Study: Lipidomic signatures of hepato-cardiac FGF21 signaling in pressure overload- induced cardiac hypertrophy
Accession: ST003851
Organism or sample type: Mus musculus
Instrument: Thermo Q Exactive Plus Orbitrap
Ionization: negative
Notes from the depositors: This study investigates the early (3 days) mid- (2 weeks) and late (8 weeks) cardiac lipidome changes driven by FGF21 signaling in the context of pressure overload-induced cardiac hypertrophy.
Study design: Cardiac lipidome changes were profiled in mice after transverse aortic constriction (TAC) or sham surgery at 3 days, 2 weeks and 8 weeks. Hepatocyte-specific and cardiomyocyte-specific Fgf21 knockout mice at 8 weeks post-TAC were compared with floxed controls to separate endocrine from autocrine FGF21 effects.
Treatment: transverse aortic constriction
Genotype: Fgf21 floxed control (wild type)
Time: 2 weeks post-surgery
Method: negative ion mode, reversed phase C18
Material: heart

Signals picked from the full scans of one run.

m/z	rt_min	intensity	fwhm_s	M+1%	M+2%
772.5874	12.24	2.6e5	21	45	-
371.0152	12.24	1.0e5	165	-	-
298.9964	12.24	6.5e4	164	-	-
769.6139	12.25	8.4e4	13	-	-
421.0121	12.25	7.7e4	51	-	-
947.5886	12.26	1.3e5	29	-	-
356.9996	12.26	9.4e4	43	-	-
479.0340	12.26	9.1e4	139	-	-
156.8936	12.26	7.6e4	86	-	-
547.0583	12.26	7.6e4	36	-	-
215.0918	12.26	6.6e4	21	-	-
513.0360	12.26	6.5e4	90	-	-
355.0204	12.27	1.6e5	137	-	-
245.0041	12.29	8.4e4	7	-	-
281.0057	12.29	8.0e4	92	-	-
978.5753	12.29	7.5e4	20	-	-
205.0086	12.30	8.7e4	200	-	-
764.5608	12.31	1.4e5	13	58	-
870.6243	12.31	1.2e5	18	-	-
212.9973	12.31	9.5e4	10	-	-
469.0296	12.32	1.1e5	156	-	-
980.5397	12.33	2.4e5	33	-	-
351.0092	12.33	1.2e5	163	-	-
230.9878	12.33	7.9e4	21	-	-
563.0337	12.34	8.5e4	22	-	-
982.5399	12.36	2.3e5	35	-	-
780.5834	12.36	1.5e5	13	-	-
937.4901	12.36	8.7e4	12	66	-
351.0456	12.36	7.3e4	32	-	-
183.0065	12.36	6.7e4	133	-	-
573.0375	12.40	6.5e4	69	-	-
627.5325	12.42	3.3e5	10	39	-
678.5299	12.42	2.8e5	9	46	-
519.0269	12.42	9.3e4	163	-	-
229.0090	12.42	9.0e4	144	-	-
212.9973	12.42	8.4e4	9	-	-
224.9980	12.42	7.6e4	130	-	-
207.0043	12.42	6.4e4	154	-	-
241.0103	12.43	1.7e5	157	-	-
245.0042	12.43	7.5e4	7	-	-
600.5138	12.44	8.1e4	10	-	-
180.9725	12.44	6.6e4	38	-	-
943.5010	12.45	2.2e5	10	48	19
894.4978	12.45	9.2e4	11	59	-
187.1061	12.45	7.4e4	58	-	-
395.0154	12.46	6.9e4	172	-	-
230.9882	12.47	8.2e4	11	-	-
367.0204	12.49	7.1e4	142	-	-
212.9972	12.50	9.4e4	2	-	-
768.5563	12.51	3.3e5	13	54	-
844.5872	12.51	2.6e5	12	44	-
967.5013	12.51	1.8e5	12	62	-
217.0088	12.51	6.7e4	68	-	-
234.9997	12.52	8.9e4	118	-	-
212.9971	12.53	8.2e4	4	-	-
918.4981	12.53	7.7e4	9	42	-
219.0045	12.56	6.6e4	101	-	-
245.0043	12.59	7.3e4	7	-	-
230.9880	12.61	7.3e4	5	-	-
415.0216	12.62	1.1e5	210	-	-
276.9916	12.63	8.3e4	164	-	-
267.0065	12.63	7.9e4	181	-	-
245.0041	12.63	7.4e4	3	-	-
298.8658	12.63	6.7e4	36	-	-
210.9161	12.63	6.6e4	28	-	-
212.9974	12.64	9.6e4	12	-	-
343.8535	12.66	1.2e5	38	-	-
230.9880	12.66	7.2e4	5	-	-
314.8611	12.68	1.0e5	33	-	-
220.9838	12.68	7.4e4	223	-	-
334.8245	12.68	6.5e4	28	-	-
176.9971	12.70	9.5e4	139	-	-
216.9924	12.70	7.3e4	186	-	-
730.5681	12.73	1.0e5	13	-	-
760.5663	12.73	7.4e4	13	63	-
908.6408	12.74	2.3e5	22	69	-
230.9880	12.76	7.5e4	5	-	-
688.5300	12.76	7.2e4	12	-	-
803.5816	12.78	2.4e5	15	-	-
245.0043	12.78	9.6e4	9	-	-
332.8275	12.80	2.1e5	29	-	-
301.9561	12.80	1.7e5	22	-	-
230.9881	12.80	8.4e4	8	-	-
243.9530	12.80	7.6e4	18	-	-
802.5775	12.81	2.8e5	13	-	-
215.8454	12.86	3.7e5	25	-	-
199.8503	12.86	3.1e5	13	-	-
287.9040	12.86	1.9e5	23	27	-
401.8814	12.86	1.3e5	11	-	-
229.8613	12.86	1.1e5	14	-	-
216.8456	12.86	8.1e4	26	-	-
219.8323	12.86	7.7e4	21	-	-
243.9136	12.86	7.4e4	20	-	-
198.8636	12.88	3.0e5	23	-	-
259.9012	12.88	1.9e5	26	-	-
202.8565	12.88	1.3e5	22	-	-
349.8174	12.88	7.9e4	15	-	-
358.8484	12.88	6.9e4	25	-	-
359.8463	12.89	1.3e5	27	-	-
250.9948	12.89	1.3e5	197	-	-
